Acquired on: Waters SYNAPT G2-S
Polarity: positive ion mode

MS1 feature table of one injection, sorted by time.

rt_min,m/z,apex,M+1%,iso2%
0.71,144.103,4.6e6,8,-
0.71,138.055,3.9e5,-,-
0.71,114.067,1.8e5,-,-
0.71,160.097,9.8e4,-,-
0.71,166.084,8.4e4,-,-
0.71,182.058,3.1e4,-,-
0.71,365.104,2.3e4,-,-
0.71,162.113,2.0e4,-,-
0.71,118.087,1.0e4,-,-
0.77,217.155,2.6e4,-,-
0.77,126.092,5.6e3,-,-
0.77,185.042,5.0e3,-,-
0.77,156.078,4.1e3,-,-
0.85,153.066,9.8e3,-,-
0.85,267.058,9.4e3,-,-
0.85,162.022,7.0e3,-,-
0.85,144.066,6.1e3,-,-
0.85,393.099,4.3e3,-,-
0.91,215.016,1.3e5,6,-
0.91,152.032,4.8e4,-,-
0.91,236.998,2.9e4,-,-
0.91,130.050,1.4e4,-,-
0.91,137.046,1.4e4,-,-
0.91,393.982,8.8e3,-,-
0.91,142.087,8.2e3,-,-
0.91,158.118,6.8e3,-,-
0.91,132.988,5.5e3,-,-
0.91,252.972,5.5e3,-,-
0.91,415.964,4.2e3,-,-
0.91,297.107,3.4e3,-,-
0.99,166.073,7.9e4,6,-
0.99,312.116,1.2e4,-,-
0.99,201.956,1.1e4,13,-
0.99,290.134,1.1e4,-,-
0.99,153.041,8.9e3,-,-
0.99,148.043,6.1e3,-,-
0.99,226.118,5.9e3,-,-
0.99,149.046,4.7e3,-,-
0.99,231.145,3.8e3,-,-
0.99,174.014,3.2e3,-,-
